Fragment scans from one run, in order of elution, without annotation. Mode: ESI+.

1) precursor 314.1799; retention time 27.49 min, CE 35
ms2 <- data.frame(mz = c(134.9492, 120.9683, 271.0975, 180.0265, 300.1620, 279.0540, 215.1385),
  intensity = c(1000, 341, 74, 57, 48, 46, 41))

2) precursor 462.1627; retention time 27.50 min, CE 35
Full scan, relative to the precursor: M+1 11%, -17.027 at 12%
ms2 <- data.frame(mz = c(192.9791, 426.4512, 207.0830, 312.9970, 444.2838, 443.6830, 151.0700, 408.7457, 208.9855, 312.3558, 179.1411, 402.3610, 427.2251, 376.2390, 340.0728, 194.1037, 383.9107, 445.0327),
  intensity = c(1000, 914, 497, 490, 448, 322, 289, 255, 242, 235, 207, 182, 179, 178, 152, 140, 137, 137))

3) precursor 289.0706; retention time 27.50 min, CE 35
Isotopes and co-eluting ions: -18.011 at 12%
ms2 <- data.frame(mz = c(156.9358, 271.0723, 141.0051),
  intensity = c(1000, 192, 73))

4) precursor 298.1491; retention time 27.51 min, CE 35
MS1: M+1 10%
ms2 <- data.frame(mz = c(280.3047, 118.8639, 263.0687, 100.9342, 279.1513, 179.7816, 288.9700, 136.0215, 281.0358, 254.0772, 221.0320, 239.1980, 226.7817, 114.8774, 256.8668, 197.9920, 220.0185, 275.2349),
  intensity = c(1000, 977, 767, 333, 272, 242, 213, 181, 157, 130, 90, 69, 62, 58, 57, 55, 54, 47))

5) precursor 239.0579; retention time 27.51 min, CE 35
ms2 <- data.frame(mz = c(221.0289, 100.9833, 132.9664),
  intensity = c(1000, 55, 53))

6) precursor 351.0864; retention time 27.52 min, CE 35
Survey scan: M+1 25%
ms2 <- data.frame(mz = c(188.9873, 171.0132),
  intensity = c(1000, 135))

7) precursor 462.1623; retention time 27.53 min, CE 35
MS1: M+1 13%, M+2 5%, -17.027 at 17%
ms2 <- data.frame(mz = c(426.0440, 426.7209, 312.7911, 192.9941, 444.2119, 207.1170, 151.0157, 250.7635, 247.0244, 191.0257, 445.1173, 443.2984, 360.2568, 408.4761, 179.0245, 209.1154, 452.9603, 161.0401),
  intensity = c(1000, 696, 451, 419, 315, 310, 284, 213, 205, 124, 106, 97, 95, 94, 85, 73, 66, 64))

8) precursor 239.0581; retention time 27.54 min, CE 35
ms2 <- data.frame(mz = c(221.0120, 133.0187, 101.0136),
  intensity = c(1000, 56, 55))

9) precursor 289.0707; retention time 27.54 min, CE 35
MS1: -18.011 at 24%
ms2 <- data.frame(mz = c(156.8992, 270.9583, 140.9894, 160.9590),
  intensity = c(1000, 250, 159, 88))

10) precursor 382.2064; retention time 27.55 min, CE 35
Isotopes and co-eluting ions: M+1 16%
ms2 <- data.frame(mz = c(253.0483, 235.0390, 221.0252, 365.1539, 167.9875, 166.9613, 307.2593),
  intensity = c(1000, 433, 105, 94, 69, 60, 59))

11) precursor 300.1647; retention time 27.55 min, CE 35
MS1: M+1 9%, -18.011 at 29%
ms2 <- data.frame(mz = c(286.0559, 283.3561, 139.0452, 121.0384, 122.0667, 286.9872, 246.9543, 159.0800, 255.1577, 265.1633),
  intensity = c(1000, 840, 480, 416, 191, 137, 136, 108, 66, 66))

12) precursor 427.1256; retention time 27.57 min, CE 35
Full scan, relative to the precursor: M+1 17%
ms2 <- data.frame(mz = c(351.0456, 409.0916, 361.9167, 264.9840, 246.9791, 297.0988, 381.1626, 131.0374, 324.0486, 391.1805, 261.2513, 229.1965, 321.2166, 215.1379, 417.8048, 306.1790, 362.9984, 379.9428),
  intensity = c(1000, 488, 221, 214, 194, 190, 125, 83, 78, 63, 61, 58, 54, 53, 53, 51, 49, 47))

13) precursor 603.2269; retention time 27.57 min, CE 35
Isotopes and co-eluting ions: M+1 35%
ms2 <- data.frame(mz = c(365.0488, 517.1046, 339.3737, 485.3590, 471.3496, 559.1717, 427.1147, 472.8488, 239.1031, 585.2432, 422.9579, 350.3084, 509.2465, 409.1220, 453.3524, 335.1035, 253.1018, 301.0237),
  intensity = c(1000, 925, 882, 845, 568, 517, 516, 490, 477, 444, 396, 393, 382, 352, 324, 312, 298, 273))

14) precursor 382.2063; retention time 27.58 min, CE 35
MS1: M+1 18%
ms2 <- data.frame(mz = c(253.0955, 235.0779, 307.1401, 221.1543, 217.0182, 365.1535),
  intensity = c(1000, 364, 86, 75, 64, 61))

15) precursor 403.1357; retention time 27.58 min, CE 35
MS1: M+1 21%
ms2 <- data.frame(mz = c(385.2794, 270.7548, 241.1425, 359.2283, 315.1483, 357.1232, 305.3104, 375.0011, 341.4090, 216.1777, 360.0941, 267.0977, 304.0752, 328.9298, 154.9861, 222.2120, 346.3832, 167.1383),
  intensity = c(1000, 277, 276, 264, 174, 174, 165, 162, 154, 138, 125, 121, 121, 103, 94, 90, 82, 80))

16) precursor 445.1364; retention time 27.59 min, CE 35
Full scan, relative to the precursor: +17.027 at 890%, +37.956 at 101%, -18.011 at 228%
ms2 <- data.frame(mz = c(427.3556, 401.2527, 403.9327, 283.1717, 345.2994, 409.1666, 287.1004, 299.2144, 433.0392, 380.7039, 307.0817, 323.3399, 327.2168, 363.8267, 204.2162, 359.3724, 178.0477, 265.0902),
  intensity = c(1000, 655, 399, 396, 223, 196, 184, 166, 158, 155, 150, 132, 107, 104, 100, 95, 93, 73))

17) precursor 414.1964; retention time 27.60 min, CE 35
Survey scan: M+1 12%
ms2 <- data.frame(mz = c(199.0355, 396.4168, 294.8569, 228.9298, 264.7139, 258.7182, 216.8872, 246.8463, 395.4287, 378.2224, 379.1397, 252.2249, 153.1780, 276.9833, 214.8643, 405.0370, 394.2257, 214.1751),
  intensity = c(1000, 730, 427, 291, 269, 259, 239, 228, 161, 157, 143, 72, 66, 61, 59, 55, 50, 49))

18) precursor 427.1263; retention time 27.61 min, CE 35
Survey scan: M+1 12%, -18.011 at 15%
ms2 <- data.frame(mz = c(351.1461, 409.0743, 362.2182, 297.0291, 417.8496, 383.1878, 265.1596, 381.2206, 389.0622, 247.0585, 279.1832, 373.1506, 288.8707, 323.3909, 130.9613, 179.2301, 367.2511, 219.0764),
  intensity = c(1000, 406, 199, 171, 168, 141, 122, 97, 78, 67, 63, 59, 58, 48, 45, 43, 42, 42))

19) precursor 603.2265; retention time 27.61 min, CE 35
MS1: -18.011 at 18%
ms2 <- data.frame(mz = c(585.2007, 440.9748, 264.9836, 239.0862, 427.2206, 364.8055, 483.8521, 540.9886, 521.8992, 558.8350, 362.8439, 472.9242, 465.0179, 375.3692, 301.3416, 313.0308, 278.9598, 252.9341),
  intensity = c(1000, 445, 423, 361, 316, 264, 238, 220, 207, 194, 190, 178, 174, 164, 145, 141, 140, 131))

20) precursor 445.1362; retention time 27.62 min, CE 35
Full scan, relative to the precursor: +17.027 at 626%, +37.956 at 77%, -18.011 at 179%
ms2 <- data.frame(mz = c(427.1695, 401.3380, 265.1298, 409.3164, 283.3082, 231.1487, 307.2106, 345.3566, 326.6844, 359.3931, 299.0690, 313.3179, 417.3920, 425.8358, 215.0098, 429.0725, 361.2361),
  intensity = c(1000, 245, 199, 150, 139, 90, 85, 84, 70, 59, 56, 55, 47, 46, 46, 44, 41))

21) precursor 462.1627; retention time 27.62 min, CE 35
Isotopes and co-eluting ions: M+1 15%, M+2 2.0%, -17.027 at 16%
ms2 <- data.frame(mz = c(445.1808, 365.2997, 427.6734, 315.2664, 426.8597, 301.0044, 167.1027, 341.0506, 172.9915, 287.0776, 417.0777, 425.6892, 414.1651, 347.1647, 336.9745, 419.1614, 410.1211, 208.0355),
  intensity = c(1000, 774, 759, 499, 499, 390, 233, 203, 188, 182, 172, 165, 163, 158, 143, 140, 121, 117))

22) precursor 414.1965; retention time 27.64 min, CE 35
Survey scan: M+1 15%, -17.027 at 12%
ms2 <- data.frame(mz = c(199.0038, 396.4382, 216.9880, 294.9484, 229.0004, 395.4689, 384.0559, 251.8541, 153.0463, 294.2490, 259.0488, 361.1391, 246.8053, 215.2206, 397.0874, 347.7117, 257.7593, 379.3392),
  intensity = c(1000, 758, 358, 308, 205, 177, 156, 140, 139, 98, 98, 85, 80, 76, 74, 69, 55, 47))

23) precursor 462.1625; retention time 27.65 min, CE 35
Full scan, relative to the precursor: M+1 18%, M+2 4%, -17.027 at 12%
ms2 <- data.frame(mz = c(445.1304, 365.2890, 426.1955, 315.1168, 426.9875, 286.9848, 167.0800, 331.3643, 363.1254, 341.3176, 409.2208, 390.8309, 417.3445, 179.2179, 207.8927, 433.2484, 215.0661, 333.1595),
  intensity = c(1000, 418, 387, 379, 277, 229, 190, 154, 120, 109, 106, 104, 102, 101, 97, 95, 95, 83))

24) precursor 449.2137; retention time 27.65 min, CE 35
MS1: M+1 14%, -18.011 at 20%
ms2 <- data.frame(mz = c(167.0076, 263.0798, 431.1876, 391.0446, 287.1517, 315.1622, 253.0246),
  intensity = c(1000, 425, 122, 105, 66, 56, 48))

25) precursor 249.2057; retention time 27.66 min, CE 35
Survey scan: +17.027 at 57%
ms2 <- data.frame(mz = c(230.9788, 173.0631, 114.9441, 203.0288, 119.0066, 221.1067, 188.9560, 174.9119, 193.1434, 213.0161, 207.1780),
  intensity = c(1000, 482, 256, 251, 209, 142, 106, 78, 72, 55, 42))

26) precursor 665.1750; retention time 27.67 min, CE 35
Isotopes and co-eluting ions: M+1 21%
ms2 <- data.frame(mz = c(239.0705, 532.2029, 327.2217, 471.1139, 498.0699, 485.5010, 498.9854, 621.0156, 427.0417, 647.4222, 503.1725, 531.4247, 451.0078, 373.1140, 407.0560, 469.2747, 375.2471, 335.0912),
  intensity = c(1000, 880, 377, 364, 334, 278, 277, 249, 239, 190, 187, 179, 170, 144, 144, 144, 135, 126))

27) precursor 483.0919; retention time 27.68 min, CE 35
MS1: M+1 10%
ms2 <- data.frame(mz = c(307.1191),
  intensity = c(1000))

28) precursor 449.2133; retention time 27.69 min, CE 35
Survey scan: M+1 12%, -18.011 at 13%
ms2 <- data.frame(mz = c(167.0258, 263.1917, 391.1706, 431.1542, 287.1360),
  intensity = c(1000, 483, 140, 129, 75))

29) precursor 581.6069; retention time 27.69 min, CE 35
ms2 <- data.frame(mz = c(563.1918, 440.2031, 405.1331, 377.3943, 448.9942, 359.2805, 492.2350, 545.0574, 537.1203, 419.2495, 171.0947, 400.9825, 527.2908, 447.2847, 421.0269, 463.5295, 249.2383, 483.3293),
  intensity = c(1000, 403, 393, 354, 319, 266, 249, 229, 159, 144, 135, 135, 135, 131, 130, 129, 129, 120))

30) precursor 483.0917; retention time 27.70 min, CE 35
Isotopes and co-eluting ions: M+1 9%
ms2 <- data.frame(mz = c(307.0201),
  intensity = c(1000))

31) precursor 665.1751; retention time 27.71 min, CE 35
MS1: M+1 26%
ms2 <- data.frame(mz = c(239.1367, 483.1370, 485.2254, 503.7557, 646.4822, 295.2834, 425.2936, 606.9355, 317.3504, 312.6771, 632.4560, 534.5269, 580.9265, 603.2152, 619.2600, 326.2827, 543.1741, 389.2530),
  intensity = c(1000, 575, 524, 304, 294, 277, 276, 272, 261, 244, 244, 197, 189, 187, 181, 172, 165, 157))

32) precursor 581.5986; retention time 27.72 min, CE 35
ms2 <- data.frame(mz = c(563.4217, 449.1740, 419.1981, 405.3895, 377.3611, 535.2794, 458.9244, 545.5001, 488.9679, 500.8181, 519.3411, 295.0993, 249.2335, 341.1671, 564.0802, 451.2167, 299.1611, 271.1841),
  intensity = c(1000, 851, 429, 343, 282, 235, 230, 219, 201, 198, 178, 162, 161, 155, 143, 139, 132, 131))

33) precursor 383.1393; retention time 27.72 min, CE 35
ms2 <- data.frame(mz = c(253.0993, 235.0305, 307.1783, 365.2198, 216.9772),
  intensity = c(1000, 352, 90, 84, 59))

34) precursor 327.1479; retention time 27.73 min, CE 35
ms2 <- data.frame(mz = c(239.1632, 309.0413, 270.2125),
  intensity = c(1000, 157, 52))

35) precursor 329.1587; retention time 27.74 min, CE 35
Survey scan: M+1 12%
ms2 <- data.frame(mz = c(121.0545, 311.0855, 252.9987, 122.0152, 310.2039, 250.9157, 241.2893, 285.1312, 167.0582, 237.0277, 148.8314, 320.1761, 240.1242, 174.8457, 147.1571, 239.0676, 197.0051, 203.2361),
  intensity = c(1000, 630, 493, 318, 214, 193, 177, 102, 91, 72, 63, 55, 55, 53, 53, 53, 50, 48))

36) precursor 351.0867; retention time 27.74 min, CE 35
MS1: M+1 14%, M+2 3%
ms2 <- data.frame(mz = c(189.9660, 188.9755, 170.9711, 171.9527),
  intensity = c(1000, 837, 130, 120))

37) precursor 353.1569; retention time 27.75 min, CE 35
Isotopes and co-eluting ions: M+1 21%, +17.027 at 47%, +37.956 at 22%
ms2 <- data.frame(mz = c(190.9561, 189.0065, 190.1589, 173.0254, 335.1807, 307.2283),
  intensity = c(1000, 221, 131, 113, 104, 76))

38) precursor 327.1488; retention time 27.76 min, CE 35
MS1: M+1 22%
ms2 <- data.frame(mz = c(239.0842, 309.1493, 251.0181),
  intensity = c(1000, 216, 49))

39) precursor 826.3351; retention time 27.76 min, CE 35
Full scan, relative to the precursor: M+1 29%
ms2 <- data.frame(mz = c(384.4207),
  intensity = c(1000))

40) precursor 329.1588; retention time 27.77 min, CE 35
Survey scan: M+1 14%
ms2 <- data.frame(mz = c(120.9319, 311.1514, 121.9766, 252.8617, 251.0296, 196.8826, 293.3260, 241.0162, 175.0131, 238.9188, 301.1412, 167.1917, 148.9108, 102.9445, 285.1194, 282.9052, 267.1096, 283.9175),
  intensity = c(1000, 503, 441, 341, 227, 175, 134, 93, 74, 71, 68, 67, 64, 64, 62, 56, 50, 49))

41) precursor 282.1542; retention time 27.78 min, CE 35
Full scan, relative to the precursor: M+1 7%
ms2 <- data.frame(mz = c(264.1968, 199.9520, 241.0742, 235.9973, 273.1802, 102.8909, 267.0218, 265.3277, 225.9204, 131.1529, 265.9661, 137.1467, 170.2125, 129.1137, 149.1308, 149.9706, 195.0005, 244.9945),
  intensity = c(1000, 527, 457, 304, 259, 209, 192, 187, 145, 122, 112, 100, 98, 86, 81, 74, 70, 66))

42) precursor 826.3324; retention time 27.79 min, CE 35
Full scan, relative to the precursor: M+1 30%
ms2 <- data.frame(mz = c(588.4011, 782.2641, 562.2722, 603.2840, 798.8195),
  intensity = c(1000, 970, 552, 397, 163))

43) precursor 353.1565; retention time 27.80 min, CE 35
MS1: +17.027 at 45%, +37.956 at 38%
ms2 <- data.frame(mz = c(190.9708, 189.0128, 173.0251, 189.9731, 335.2267, 307.1705),
  intensity = c(1000, 189, 112, 95, 86, 60))

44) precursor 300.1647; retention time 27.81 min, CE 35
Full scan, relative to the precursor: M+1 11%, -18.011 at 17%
ms2 <- data.frame(mz = c(121.0208, 286.1282, 103.0208),
  intensity = c(1000, 179, 53))

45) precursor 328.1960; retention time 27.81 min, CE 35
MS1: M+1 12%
ms2 <- data.frame(mz = c(120.9528, 239.2476, 103.0147, 309.2009, 240.2031, 310.1536),
  intensity = c(1000, 142, 83, 67, 61, 40))

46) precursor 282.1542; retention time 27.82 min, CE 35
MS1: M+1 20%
ms2 <- data.frame(mz = c(264.1927, 200.0962, 103.0124, 265.1571, 263.2211, 220.0602, 192.2092, 236.1791, 267.1102, 246.2113, 132.9707, 202.0486, 162.1880, 273.1000, 189.1145, 254.1195, 169.8999, 196.0659),
  intensity = c(1000, 436, 348, 239, 201, 198, 157, 130, 95, 94, 94, 91, 91, 84, 78, 75, 70, 68))

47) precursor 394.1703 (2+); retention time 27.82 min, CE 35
ms2 <- data.frame(mz = c(214.9599, 179.1275, 310.9907, 375.9392, 350.1130, 334.0233, 341.1428, 322.9207, 146.7309, 231.3304, 232.2285, 347.9882),
  intensity = c(1000, 252, 183, 178, 162, 109, 102, 75, 75, 66, 61, 47))

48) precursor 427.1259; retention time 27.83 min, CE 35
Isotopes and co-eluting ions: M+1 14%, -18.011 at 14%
ms2 <- data.frame(mz = c(352.1852, 214.1827, 215.1287, 410.3233, 265.2578, 266.2075, 312.3446, 311.7131, 368.1699, 175.9887, 324.7476, 351.3624, 295.1992, 390.7081, 340.0727, 247.1238, 164.0464, 354.2577),
  intensity = c(1000, 943, 942, 743, 403, 320, 286, 248, 169, 162, 159, 144, 140, 134, 131, 130, 130, 116))

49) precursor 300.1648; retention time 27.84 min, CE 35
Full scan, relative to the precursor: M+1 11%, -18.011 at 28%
ms2 <- data.frame(mz = c(121.0242, 286.1133, 102.9864),
  intensity = c(1000, 91, 42))

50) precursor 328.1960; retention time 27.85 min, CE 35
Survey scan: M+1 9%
ms2 <- data.frame(mz = c(120.9593, 239.1155, 103.0114, 310.3431, 309.1469, 240.0362),
  intensity = c(1000, 93, 80, 72, 57, 56))

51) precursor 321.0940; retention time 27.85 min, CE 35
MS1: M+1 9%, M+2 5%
ms2 <- data.frame(mz = c(303.0526, 285.3174, 163.0100, 159.0884, 312.2380, 255.0729, 243.0938, 127.0791, 148.9153, 291.0919, 301.1205, 254.2868, 141.0834, 144.9875, 305.2213, 203.0986, 158.1899, 198.9471),
  intensity = c(1000, 216, 213, 151, 133, 117, 89, 89, 87, 85, 75, 75, 72, 70, 68, 63, 59, 56))

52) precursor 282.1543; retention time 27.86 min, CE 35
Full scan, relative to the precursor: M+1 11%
ms2 <- data.frame(mz = c(270.0992, 266.1458, 248.2360, 247.2632, 239.0466, 248.9330, 149.1481, 237.9262, 94.9685, 265.2701, 104.8688, 266.9314, 177.1239, 242.0656, 120.9590, 230.8825, 108.9327, 203.1867),
  intensity = c(1000, 684, 423, 378, 309, 256, 206, 179, 178, 175, 166, 154, 147, 126, 124, 123, 121, 118))

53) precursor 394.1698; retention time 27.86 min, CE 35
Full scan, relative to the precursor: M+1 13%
ms2 <- data.frame(mz = c(214.9433, 179.1006, 376.3093, 147.0444, 311.0007, 350.1014, 322.8603, 196.8522, 341.0489),
  intensity = c(1000, 300, 226, 102, 81, 72, 71, 66, 47))

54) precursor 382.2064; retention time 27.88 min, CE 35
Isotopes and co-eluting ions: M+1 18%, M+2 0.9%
ms2 <- data.frame(mz = c(251.9667, 167.0034, 292.8835, 253.0812, 149.0265, 234.9476, 364.3330, 234.0216, 346.8051, 233.0924, 184.8909, 310.9906, 322.9655, 337.1169, 329.2428, 236.8524, 203.0483, 320.0894),
  intensity = c(1000, 845, 810, 472, 349, 303, 261, 245, 242, 131, 110, 95, 93, 58, 53, 51, 50, 50))

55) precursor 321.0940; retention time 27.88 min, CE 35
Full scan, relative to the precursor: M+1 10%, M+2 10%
ms2 <- data.frame(mz = c(303.1073, 277.2965, 159.0013, 163.0276, 284.9218, 302.0458, 261.0765, 289.1527, 231.0764, 182.9760, 148.9464, 312.1014, 267.2449, 255.0504, 219.1696, 145.0482, 234.8581, 256.9914),
  intensity = c(1000, 159, 157, 140, 131, 129, 118, 105, 100, 91, 91, 82, 76, 73, 70, 66, 60, 57))

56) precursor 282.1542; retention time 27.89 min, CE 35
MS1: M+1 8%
ms2 <- data.frame(mz = c(270.0148, 239.1130, 167.0331, 249.1514, 247.0629, 95.1178, 121.1629, 267.0907, 135.1184, 230.8346, 201.1023, 242.1530, 254.0548, 238.1284, 137.0324, 203.0707, 108.9320, 163.0256),
  intensity = c(1000, 294, 271, 256, 203, 180, 164, 164, 152, 141, 139, 139, 139, 138, 135, 124, 124, 112))

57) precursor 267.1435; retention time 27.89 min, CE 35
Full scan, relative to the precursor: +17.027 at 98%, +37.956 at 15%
ms2 <- data.frame(mz = c(249.0772, 221.0095, 239.1966, 223.0297, 211.1676, 203.0304, 225.0932, 250.9357, 207.0112, 208.8544, 126.0924, 132.9966, 237.2608, 109.1490, 252.2651, 164.8284, 124.9485, 258.1181),
  intensity = c(1000, 335, 275, 262, 251, 204, 195, 184, 163, 157, 141, 135, 135, 102, 101, 90, 76, 73))

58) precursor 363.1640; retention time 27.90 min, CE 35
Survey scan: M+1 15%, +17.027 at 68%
ms2 <- data.frame(mz = c(273.1091, 327.1564, 317.2127, 297.0542, 345.2227, 201.0249, 281.0274, 348.2066, 227.2137, 331.1759, 319.3000),
  intensity = c(1000, 769, 639, 420, 367, 160, 139, 53, 50, 42, 40))

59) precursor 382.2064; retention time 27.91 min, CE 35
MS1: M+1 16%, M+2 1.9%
ms2 <- data.frame(mz = c(292.8206, 166.9337, 252.0965, 149.0617, 253.1385, 234.1591, 364.2295, 234.9767, 346.8131, 329.2851, 137.1044, 130.9871, 233.1395, 346.1118, 306.1858, 218.9671, 133.1010, 275.0486),
  intensity = c(1000, 651, 556, 372, 251, 150, 148, 145, 119, 107, 93, 87, 83, 71, 60, 60, 52, 45))

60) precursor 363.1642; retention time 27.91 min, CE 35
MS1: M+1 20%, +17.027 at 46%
ms2 <- data.frame(mz = c(273.0781, 297.0493, 327.1464, 317.1652, 345.1453, 201.0265, 281.1173, 319.1171, 309.1006),
  intensity = c(1000, 692, 688, 482, 425, 340, 224, 45, 42))

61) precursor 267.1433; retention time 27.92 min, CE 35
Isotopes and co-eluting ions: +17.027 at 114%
ms2 <- data.frame(mz = c(248.9804, 221.1319, 207.1346, 251.0087, 223.1222, 177.0370, 147.1810, 203.0035, 192.8000, 244.0812, 204.8294, 104.9677, 163.1951, 252.0757),
  intensity = c(1000, 423, 238, 207, 129, 74, 59, 57, 55, 51, 50, 48, 43, 41))

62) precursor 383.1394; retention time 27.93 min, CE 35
ms2 <- data.frame(mz = c(253.0308, 235.0393, 307.1538, 365.1738, 217.0920),
  intensity = c(1000, 372, 90, 77, 42))

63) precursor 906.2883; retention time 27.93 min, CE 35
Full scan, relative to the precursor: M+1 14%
ms2 <- data.frame(mz = c(780.9938, 862.1305, 722.3546, 544.1454, 774.4556),
  intensity = c(1000, 515, 442, 398, 325))

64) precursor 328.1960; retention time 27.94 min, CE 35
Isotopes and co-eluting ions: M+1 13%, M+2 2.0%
ms2 <- data.frame(mz = c(120.9984, 121.9418, 252.8857, 311.1390, 283.3118, 250.8334, 166.9528, 285.0828, 269.2857, 241.2455, 187.1797, 177.0338, 322.9255, 271.2330),
  intensity = c(1000, 554, 435, 432, 190, 135, 96, 90, 83, 71, 68, 62, 60, 52))

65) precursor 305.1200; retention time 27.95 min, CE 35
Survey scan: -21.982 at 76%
ms2 <- data.frame(mz = c(143.0117, 287.0089, 185.0486, 202.9563, 259.0797, 269.0580, 261.0826, 125.1207),
  intensity = c(1000, 316, 157, 107, 72, 47, 45, 40))

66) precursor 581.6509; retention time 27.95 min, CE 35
ms2 <- data.frame(mz = c(563.0931, 337.1669, 399.8217, 436.7425, 419.2672, 439.1318, 465.0496, 266.9937, 405.4054, 395.4611, 501.4245, 249.2445, 449.4671, 451.8580, 473.2509, 483.3541, 303.1910, 239.0213),
  intensity = c(1000, 469, 415, 309, 300, 273, 258, 226, 226, 222, 207, 203, 185, 179, 176, 167, 167, 158))

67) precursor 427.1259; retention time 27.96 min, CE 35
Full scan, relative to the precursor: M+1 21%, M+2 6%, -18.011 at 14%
ms2 <- data.frame(mz = c(214.1040, 409.3972, 410.3373, 389.8782, 268.8524, 398.3036, 265.1368, 215.0744, 363.2920, 403.3768, 295.2198, 352.1345, 400.9874, 315.1168, 325.2469, 336.6812, 266.7873, 313.2127),
  intensity = c(1000, 914, 742, 728, 536, 297, 295, 294, 281, 243, 223, 176, 176, 174, 169, 165, 163, 163))

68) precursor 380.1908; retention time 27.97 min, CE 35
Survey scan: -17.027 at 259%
ms2 <- data.frame(mz = c(131.1107, 232.2440, 318.0109, 182.8396, 352.9580, 367.7363, 302.0396, 315.2395, 343.1878, 352.2328, 257.8318, 251.2327, 171.0265, 160.1309),
  intensity = c(1000, 835, 645, 508, 507, 419, 306, 243, 241, 230, 227, 218, 211, 148))

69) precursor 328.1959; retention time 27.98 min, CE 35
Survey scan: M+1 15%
ms2 <- data.frame(mz = c(121.0205, 311.0364, 252.9675, 121.9781, 250.9896, 293.0717, 285.0203, 283.9252, 174.8632, 209.1939, 269.0153, 311.7467, 239.0339, 167.0280, 320.0323, 104.0618, 283.2389, 265.0089),
  intensity = c(1000, 587, 537, 379, 180, 153, 129, 102, 93, 87, 87, 83, 82, 78, 75, 72, 68, 65))

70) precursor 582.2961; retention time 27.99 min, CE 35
ms2 <- data.frame(mz = c(383.8314, 419.9512, 449.2347, 563.7727, 383.1661, 452.1011, 517.6747, 349.0629, 474.2767, 546.1967, 273.0073, 402.8971, 478.8878, 220.0174, 417.9118, 435.3668, 438.1214, 389.7524),
  intensity = c(1000, 466, 456, 412, 395, 382, 333, 313, 300, 289, 271, 271, 261, 251, 250, 242, 218, 199))

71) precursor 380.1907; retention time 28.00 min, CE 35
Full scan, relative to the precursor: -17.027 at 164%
ms2 <- data.frame(mz = c(362.0208, 232.2198, 363.1663, 352.0292, 155.0216, 162.8012, 249.2655, 231.1207, 333.9306, 344.2694, 291.3625, 180.9080, 301.3118, 299.1809, 327.1758, 230.2423, 135.0862, 332.1924),
  intensity = c(1000, 248, 242, 182, 136, 136, 119, 106, 101, 101, 101, 96, 95, 89, 72, 60, 60, 55))

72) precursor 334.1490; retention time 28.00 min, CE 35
ms2 <- data.frame(mz = c(281.1287, 136.9176, 316.0822, 298.7194, 292.9817, 231.9754, 203.0829, 234.9305, 253.0501, 244.0969),
  intensity = c(1000, 892, 310, 79, 78, 76, 65, 51, 47, 45))

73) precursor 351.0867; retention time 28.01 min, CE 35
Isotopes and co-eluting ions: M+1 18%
ms2 <- data.frame(mz = c(188.9321, 171.0142),
  intensity = c(1000, 128))

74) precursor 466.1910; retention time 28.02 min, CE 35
ms2 <- data.frame(mz = c(448.3704, 422.0978, 457.2374, 421.3628, 344.1515, 291.2241, 335.0306, 325.9619, 403.9550, 364.7099, 420.2824, 317.1004, 375.9059, 443.0718, 163.0422, 312.1266, 250.9684, 333.2683),
  intensity = c(1000, 850, 659, 527, 294, 288, 248, 245, 243, 241, 239, 204, 183, 180, 164, 147, 132, 131))

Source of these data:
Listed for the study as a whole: Petroselinum crispum, blank sample
MS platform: LTQ-FT (Thermo Fisher Scientific)
This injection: organism: Petroselinum crispum; tissue: shoot; cultivar: Paramount; treatment: greenhouse grown, 15N labeled
Title: LC-MS analysis of parsley
Accession: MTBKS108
